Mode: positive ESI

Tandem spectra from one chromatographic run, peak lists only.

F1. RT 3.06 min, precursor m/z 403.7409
83.047:75 109.065:55 144.077:51 161.063:57 166.087:58 167.065:41 176.070:47 183.062:41 210.115:55 248.911:49 261.183:47 277.100:68 293.100:55 300.135:58 305.127:100 331.140:62 347.133:45 351.165:58 357.140:51 395.224:66 401.117:83 401.294:45

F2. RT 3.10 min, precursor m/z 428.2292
89.058:3 109.101:4 153.053:4 153.085:3 154.099:3 155.964:3 166.110:4 199.051:4 207.053:4 211.025:3 224.039:4 232.128:3 243.081:5 255.004:3 330.077:4 331.214:3 370.121:3 393.998:3 404.207:4 425.222:3 426.226:3 428.230:100

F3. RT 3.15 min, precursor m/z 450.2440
95.044:5 136.118:4 143.085:4 175.056:4 188.101:5 198.083:4 209.081:5 218.105:10 239.958:4 254.953:5 281.105:5 297.100:6 318.079:6 329.172:4 345.020:5 380.135:7 392.794:5 402.113:4 420.095:4 447.737:6 448.248:6 450.245:100

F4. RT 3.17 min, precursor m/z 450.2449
123.042:4 166.090:7 175.130:3 181.052:3 188.093:4 204.014:4 211.119:4 222.018:4 223.136:4 226.981:3 243.019:3 275.157:3 354.121:4 391.225:4 399.071:3 403.135:3 415.212:3 439.243:5 447.229:12 447.742:4 447.772:9 450.241:100

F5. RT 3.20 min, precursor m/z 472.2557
87.045:5 89.052:4 105.033:5 125.998:6 166.089:4 167.114:6 210.123:5 213.040:4 237.145:4 245.029:6 256.082:6 274.121:5 291.074:6 341.335:4 381.073:5 386.281:4 419.088:5 435.123:4 437.282:4 469.264:7 469.750:8 472.258:100

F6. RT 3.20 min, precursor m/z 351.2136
123.043:7 189.008:5 197.980:7 207.098:6 215.048:7 217.059:8 235.092:6 235.228:8 239.087:5 241.083:8 243.934:6 259.086:5 265.080:6 266.960:6 271.035:8 275.056:6 285.992:8 305.155:7 333.207:15 341.109:11 349.179:15 351.213:100

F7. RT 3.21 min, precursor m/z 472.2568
117.995:3 133.082:6 163.063:3 184.078:2 210.117:7 219.042:3 232.129:3 258.075:3 270.051:3 298.120:2 301.101:2 305.143:2 337.147:2 377.191:2 411.137:3 433.132:3 441.706:2 461.264:3 469.249:12 469.741:7 470.271:2 472.257:100

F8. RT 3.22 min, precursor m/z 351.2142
89.061:8 147.079:7 175.025:6 183.014:6 187.106:7 195.919:7 204.062:9 212.911:7 227.118:7 245.919:5 251.953:6 278.098:7 289.104:8 293.105:7 310.669:6 317.176:6 318.038:9 333.197:13 335.159:6 349.158:15 349.207:21 351.215:100

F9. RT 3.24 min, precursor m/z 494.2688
160.088:3 166.087:3 177.110:4 196.087:4 201.003:4 207.133:3 210.117:4 235.061:3 254.140:4 256.122:4 331.090:3 375.225:3 400.200:3 428.082:3 475.273:7 491.215:4 491.267:7 491.751:5 491.788:5 492.347:4 492.746:4 494.268:100

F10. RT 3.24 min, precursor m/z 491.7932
144.074:43 167.070:45 167.104:42 177.107:65 188.132:40 199.062:38 242.029:40 243.058:42 243.184:72 263.062:40 317.037:38 320.146:40 337.115:38 373.252:45 391.229:40 435.237:43 445.980:53 472.752:42 483.278:100 483.779:43 490.186:65 490.241:40

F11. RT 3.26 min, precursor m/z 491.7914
151.062:87 166.091:95 177.056:72 186.066:72 189.043:80 243.108:70 247.076:60 254.149:100 267.093:65 276.052:60 309.095:60 310.901:72 311.124:62 321.220:85 334.168:65 350.217:57 375.192:85 419.099:62 435.116:87 471.185:70 484.535:72 489.286:60

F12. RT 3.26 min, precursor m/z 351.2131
89.059:4 142.995:5 149.083:7 160.121:5 173.100:6 177.111:7 180.977:6 189.105:5 231.057:5 235.096:10 236.100:5 253.133:5 285.957:6 289.167:6 291.075:7 292.108:5 293.167:5 309.037:7 333.159:5 349.160:11 349.191:15 351.212:100

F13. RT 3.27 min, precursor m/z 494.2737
89.061:29 141.049:10 144.075:25 146.100:16 165.094:14 177.043:10 193.089:11 227.096:8 231.045:14 232.245:8 251.057:8 283.085:11 343.082:10 348.938:10 409.220:11 412.110:12 440.214:10 447.232:10 484.781:11 491.264:11 491.774:12 494.269:100

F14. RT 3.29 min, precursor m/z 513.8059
116.042:42 167.071:96 174.975:58 177.091:58 177.111:42 188.108:83 221.142:79 240.083:40 246.152:65 271.012:56 276.158:71 307.146:62 309.095:44 354.047:48 388.889:56 429.137:40 435.187:40 441.285:40 447.055:40 483.273:54 494.116:46 505.303:100

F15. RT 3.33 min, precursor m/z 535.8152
166.091:50 177.087:40 210.175:62 234.045:69 281.177:47 307.150:41 315.067:45 325.096:55 329.196:72 337.143:55 397.118:47 411.113:50 429.253:55 447.073:48 471.053:60 475.245:43 480.267:41 494.976:47 495.184:52 503.092:71 505.791:88 527.798:100

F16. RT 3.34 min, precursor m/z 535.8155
89.058:100 159.034:52 166.089:65 167.070:63 232.125:73 243.049:48 245.122:67 254.135:56 262.126:63 262.989:54 272.106:60 283.081:63 355.159:50 366.116:60 393.084:60 415.258:81 423.190:52 473.126:88 485.312:56 517.208:50 527.309:83 527.834:63

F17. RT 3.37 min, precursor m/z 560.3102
89.058:3 133.087:3 188.099:3 194.965:3 217.070:3 305.131:2 357.035:2 383.136:3 400.662:3 412.739:3 425.098:3 462.747:4 471.144:3 487.237:2 493.055:3 526.300:3 549.316:4 549.801:3 557.301:10 557.828:3 558.356:3 560.307:100

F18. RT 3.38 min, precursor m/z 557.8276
125.990:38 133.084:41 188.105:32 217.100:29 231.012:40 255.132:49 262.097:31 293.143:33 298.171:100 307.118:33 315.109:29 342.211:29 386.083:35 390.070:32 485.127:39 497.221:31 508.284:31 512.107:31 525.277:31 549.319:68 556.226:39 556.295:41

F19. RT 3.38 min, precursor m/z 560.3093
89.059:4 123.044:3 133.084:6 199.089:3 201.090:3 205.089:3 232.133:3 268.117:3 269.795:3 276.996:4 351.215:3 357.119:4 412.114:3 415.146:4 442.542:3 508.986:3 513.579:4 547.685:3 557.288:4 557.835:8 558.325:4 560.307:100

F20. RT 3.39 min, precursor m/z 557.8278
173.073:33 173.123:41 189.051:59 222.950:31 232.137:69 238.978:45 279.119:35 287.112:44 299.167:33 303.112:33 308.089:40 319.121:36 350.672:36 355.172:36 419.191:45 435.349:35 467.189:34 469.140:33 479.581:36 550.321:36 553.170:42 557.822:100

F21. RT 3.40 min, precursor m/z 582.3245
89.059:5 149.059:5 153.056:5 163.088:6 184.072:11 245.108:5 254.140:5 268.094:6 293.033:6 359.030:6 367.170:6 373.041:6 397.159:7 557.993:7 569.339:6 571.317:6 571.814:6 579.292:12 579.812:10 580.299:5 580.341:11 582.324:100

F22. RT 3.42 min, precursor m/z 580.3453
137.055:47 139.034:50 177.117:53 184.070:83 187.147:42 202.005:52 253.097:42 276.160:100 298.082:45 303.086:50 337.127:55 343.083:42 355.124:55 360.961:63 372.148:42 395.104:43 538.376:45 565.093:45 571.327:42 571.831:87 572.332:42 580.344:45

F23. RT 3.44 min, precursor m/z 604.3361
133.092:3 188.102:3 232.131:6 255.082:2 263.084:3 273.070:3 284.140:4 408.454:3 420.139:3 433.228:2 465.325:3 556.522:3 585.228:5 593.315:4 593.354:7 593.845:5 594.329:3 601.271:3 601.329:2 601.839:11 602.344:6 604.336:100

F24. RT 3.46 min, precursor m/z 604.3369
87.048:7 89.059:20 103.038:6 125.018:7 133.085:23 155.103:7 177.111:23 199.125:11 205.056:7 221.138:21 239.083:6 245.086:6 265.160:9 341.142:9 343.089:6 480.674:6 483.786:7 492.283:6 590.212:6 601.327:11 602.369:7 604.336:100

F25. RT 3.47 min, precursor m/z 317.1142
99.042:8 107.048:44 115.037:11 164.080:7 181.048:11 185.040:11 189.010:12 194.043:15 209.043:8 230.099:8 242.088:8 249.028:10 251.089:14 260.104:14 267.089:9 270.090:9 281.179:10 283.173:9 291.040:9 291.350:8 304.106:17 317.117:100

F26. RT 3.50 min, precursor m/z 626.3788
133.084:9 177.114:5 199.126:6 221.140:3 243.934:4 245.941:4 247.928:6 330.959:3 331.954:4 332.960:3 393.972:4 396.962:3 412.982:3 413.976:5 416.974:4 456.992:4 540.005:5 541.006:11 559.020:4 622.024:7 623.033:100 624.034:30

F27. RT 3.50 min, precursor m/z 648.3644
133.084:7 144.078:7 166.018:4 177.111:5 209.108:3 210.112:4 308.124:3 317.168:3 321.060:4 329.957:3 421.151:6 496.787:4 508.185:4 509.067:7 557.068:5 573.243:3 598.404:4 637.381:3 645.346:6 645.856:19 646.389:10 648.364:100

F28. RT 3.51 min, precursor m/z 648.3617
134.090:3 188.108:3 235.153:3 241.135:4 305.160:3 335.187:3 412.658:4 414.159:3 421.156:3 447.212:3 478.562:4 481.151:3 524.166:3 574.789:3 629.067:3 645.005:10 645.346:9 645.428:3 645.878:17 646.010:5 646.204:3 648.363:100

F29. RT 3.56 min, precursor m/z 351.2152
120.081:4 133.084:2 151.099:3 181.122:2 185.084:3 204.776:4 206.184:3 207.098:3 219.140:3 231.044:3 237.283:3 241.090:3 247.086:3 304.971:3 311.157:3 329.059:2 331.107:2 332.933:3 340.015:4 349.099:3 349.174:16 351.214:100

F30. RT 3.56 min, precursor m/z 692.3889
74.930:4 89.064:5 207.013:5 247.058:3 261.113:4 341.103:3 343.021:6 359.188:4 365.177:3 396.039:4 397.127:4 402.997:4 463.264:4 472.171:4 485.252:5 513.044:3 538.972:4 640.135:4 672.978:3 689.898:8 690.339:5 692.389:100

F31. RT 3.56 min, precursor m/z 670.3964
89.057:74 124.078:45 155.098:38 177.106:100 199.120:42 231.015:44 253.071:42 265.164:44 268.130:40 283.170:38 307.126:42 320.177:44 343.102:42 381.010:44 515.183:47 621.182:41 644.968:42 659.370:47 667.353:71 667.896:58 668.409:56 668.888:48

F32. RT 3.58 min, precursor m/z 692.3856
137.066:8 178.990:7 189.047:6 203.027:7 207.061:6 210.110:9 250.115:6 312.151:9 322.109:6 333.991:6 337.227:6 417.132:6 417.930:6 439.853:9 453.173:6 484.455:9 523.619:6 604.037:7 654.013:7 668.035:9 689.906:24 692.388:100

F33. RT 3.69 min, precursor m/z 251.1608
83.020:7 147.120:8 158.009:9 164.060:8 191.020:8 202.256:8 214.064:5 238.096:9 239.040:7 251.159:100

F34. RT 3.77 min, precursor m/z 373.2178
87.079:55 126.099:50 191.084:53 242.982:53 243.941:65 248.964:58 249.975:50 292.906:48 296.937:48 298.716:63 307.991:48 317.009:77 329.180:53 335.173:50 339.003:100 348.015:100 349.006:97 350.939:52 351.099:58 353.002:67 353.082:70 363.380:53

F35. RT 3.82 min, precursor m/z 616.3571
212.916:37 245.935:100 247.932:61 267.940:35 269.935:33 285.957:28 287.949:70 289.942:68 291.934:31 309.952:36 329.959:57 331.953:69 332.942:37 349.962:35 393.972:69 413.980:42 415.970:33 455.987:41 475.992:66 477.986:55 540.003:87 558.018:48

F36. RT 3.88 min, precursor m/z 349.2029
81.069:7 195.104:5 226.190:5 232.922:4 243.075:5 247.052:5 249.013:4 249.148:5 251.024:5 251.056:4 263.081:7 277.103:5 288.930:7 293.246:7 300.222:5 305.131:5 313.062:5 321.038:6 331.230:6 334.210:5 347.185:7 349.199:100

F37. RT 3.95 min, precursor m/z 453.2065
80.056:8 144.086:7 227.058:11 233.113:6 245.072:11 251.176:7 252.997:8 263.188:6 301.093:8 323.127:7 335.177:10 341.229:9 403.218:8 406.115:10 413.154:6 416.243:8 420.317:7 421.112:8 435.235:7 450.259:9 451.263:60 453.208:100

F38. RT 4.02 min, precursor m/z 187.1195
79.026:12 100.988:6 146.964:6 164.114:8 167.044:9 174.040:6 181.123:7 181.933:6 181.958:6 187.119:100

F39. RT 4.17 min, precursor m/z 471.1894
93.069:11 173.130:7 181.047:10 191.045:10 209.118:11 227.056:8 245.067:14 245.090:8 246.071:7 251.087:9 263.081:31 266.087:10 301.092:24 318.039:8 319.119:11 327.033:9 341.198:11 400.959:10 464.552:10 468.267:8 469.202:9 471.193:100

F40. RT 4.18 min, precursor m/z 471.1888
100.074:5 136.078:6 158.996:5 173.095:7 209.050:5 227.063:6 227.142:6 233.071:6 245.072:18 245.137:7 263.078:37 263.106:5 269.101:5 301.099:26 319.105:8 352.051:5 436.018:6 448.994:5 451.980:5 453.289:5 454.250:5 471.191:100

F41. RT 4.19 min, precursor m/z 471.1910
189.115:4 213.088:4 227.054:9 227.128:7 236.097:5 245.070:20 263.079:25 264.079:4 284.081:5 301.098:14 319.098:5 319.135:5 332.098:4 344.094:5 357.182:4 362.963:4 387.207:5 433.132:5 448.114:4 469.145:5 469.202:7 471.191:100

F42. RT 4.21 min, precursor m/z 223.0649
140.046:21 143.084:17 156.052:26 171.088:37 177.028:29 180.984:26 181.086:27 207.028:38 209.017:100 210.016:26 213.109:55 223.061:40

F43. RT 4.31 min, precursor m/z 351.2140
95.083:7 124.069:8 147.104:7 157.082:12 167.020:10 168.059:10 191.097:7 198.057:6 229.079:6 254.922:7 255.935:10 265.144:7 271.960:7 279.029:8 299.041:7 317.222:9 327.983:7 338.005:8 340.166:9 349.006:9 349.206:13 351.217:100

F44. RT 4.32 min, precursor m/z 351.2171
142.093:45 148.085:42 209.070:29 223.060:53 232.935:56 235.084:49 246.928:38 250.975:29 260.122:55 260.928:35 263.156:40 290.283:67 318.216:58 318.989:62 329.918:31 333.008:51 335.170:29 336.131:36 349.058:36 349.142:42 349.201:100

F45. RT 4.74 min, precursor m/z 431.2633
125.091:9 133.060:10 133.076:8 147.122:8 150.033:8 159.082:6 177.092:7 184.032:8 203.140:6 223.134:7 257.106:6 269.929:8 317.150:6 331.177:12 341.069:7 366.350:7 402.671:10 403.015:7 409.201:7 415.070:8 429.279:10 431.261:100

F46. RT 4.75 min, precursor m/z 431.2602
107.086:8 133.066:33 213.164:10 243.079:9 245.074:10 251.057:9 267.978:9 282.109:11 289.148:9 297.131:25 303.031:10 316.951:9 320.118:15 321.185:12 357.201:9 379.987:8 386.154:9 397.474:9 411.124:9 428.720:9 429.374:10 431.260:100

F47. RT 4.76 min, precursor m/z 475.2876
188.116:10 203.050:10 203.147:6 223.121:9 259.152:7 269.045:8 281.057:8 286.894:10 287.124:7 291.161:6 311.953:6 315.042:8 327.230:9 335.111:8 341.132:6 400.110:8 424.179:7 441.234:6 459.313:7 473.322:6 473.379:11 475.290:100

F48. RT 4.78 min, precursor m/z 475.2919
145.113:6 171.156:7 229.070:6 309.280:5 316.288:5 321.167:8 342.153:6 357.112:5 368.655:5 381.130:5 413.161:5 443.203:6 452.686:5 454.029:6 457.322:6 457.840:6 464.743:5 473.205:8 473.246:11 473.298:10 473.580:5 475.288:100

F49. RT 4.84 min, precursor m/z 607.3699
139.115:5 153.008:5 160.048:5 179.037:5 207.053:5 258.973:6 289.099:5 296.964:5 326.982:5 333.155:5 424.903:5 429.362:5 449.189:5 491.743:7 527.190:5 552.024:5 561.050:5 604.339:8 604.451:6 605.338:8 605.395:12 607.369:100

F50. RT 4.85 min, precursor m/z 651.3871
207.066:9 255.164:8 277.185:10 323.180:9 323.310:10 333.185:13 384.895:11 413.282:8 451.799:10 490.194:9 490.991:12 528.106:11 569.699:10 585.394:8 594.189:9 622.048:8 637.314:10 640.232:12 648.365:12 649.349:17 649.407:12 651.392:100

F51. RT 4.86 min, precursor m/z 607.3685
163.086:8 184.072:8 223.148:9 280.157:8 300.817:7 307.151:10 391.167:8 396.233:8 408.919:10 421.269:7 448.819:8 480.223:7 495.041:10 501.072:7 559.603:7 591.346:7 604.357:8 605.291:10 605.329:15 605.391:26 605.852:8 607.367:100

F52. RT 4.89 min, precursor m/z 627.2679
177.113:7 186.028:6 227.062:10 231.055:8 232.917:10 245.087:7 245.934:8 267.943:7 286.969:7 330.975:7 388.146:7 418.178:9 420.124:6 439.151:9 453.169:8 541.011:7 542.034:10 622.023:10 623.048:8 624.034:100 625.032:20 627.268:40

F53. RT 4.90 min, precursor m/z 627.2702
133.101:6 165.093:6 213.114:12 246.062:12 249.069:6 250.071:7 263.083:8 414.250:6 415.980:7 425.272:6 439.150:8 453.176:9 454.178:7 457.167:6 479.990:7 542.011:9 581.654:6 609.258:7 623.026:7 624.028:100 625.041:20 627.272:38

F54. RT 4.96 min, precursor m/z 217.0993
129.130:87 133.019:57 133.062:55 149.010:45 163.073:57 170.895:63 174.092:60 193.000:57 202.102:57 207.062:100

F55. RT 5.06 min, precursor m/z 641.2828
133.098:12 217.097:8 227.124:21 244.106:10 245.071:21 263.083:19 267.006:8 269.056:10 283.086:8 301.064:10 437.191:21 440.245:9 453.186:30 454.181:10 471.195:27 471.755:10 555.092:10 566.264:8 578.205:9 602.005:8 638.242:8 641.284:100

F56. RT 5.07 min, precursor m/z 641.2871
227.053:15 227.131:55 245.068:37 274.158:9 283.089:11 330.979:11 331.012:10 342.111:9 383.209:12 440.336:11 453.183:41 462.366:8 469.086:9 471.181:33 473.216:9 562.015:9 601.098:9 602.032:13 603.024:12 603.070:10 639.304:12 641.290:100

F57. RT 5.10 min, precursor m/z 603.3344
125.094:9 141.092:6 171.099:19 189.113:11 208.238:6 227.126:35 241.140:9 245.138:5 331.966:5 397.222:32 398.231:8 415.231:100 416.234:19 417.236:7 439.132:5 567.317:26 568.320:10 583.322:6 585.328:45 586.326:9 601.370:5 601.414:7

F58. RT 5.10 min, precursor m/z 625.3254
212.915:2 243.938:2 245.936:4 246.920:2 247.933:2 267.941:2 269.936:2 274.929:2 287.945:3 289.940:2 331.953:3 351.955:3 393.970:5 413.979:3 455.985:3 475.994:3 477.989:4 540.007:11 558.018:4 622.028:100 623.031:29 625.317:3

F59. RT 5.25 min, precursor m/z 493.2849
120.081:38 171.151:14 199.144:35 214.121:17 219.156:18 220.151:14 247.145:82 248.151:13 267.152:32 295.146:29 319.186:14 346.213:100 358.177:14 361.143:14 384.201:13 394.213:58 395.213:25 462.193:18 465.279:18 490.344:18 491.258:73 493.283:61

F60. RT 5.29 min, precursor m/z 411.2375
99.029:9 101.072:9 142.951:7 159.024:10 173.138:8 189.167:11 211.091:14 232.019:8 238.155:10 248.212:8 253.163:8 255.169:9 257.114:7 284.115:8 341.123:8 358.239:8 371.077:9 372.101:10 388.268:7 390.070:11 400.152:11 411.234:100
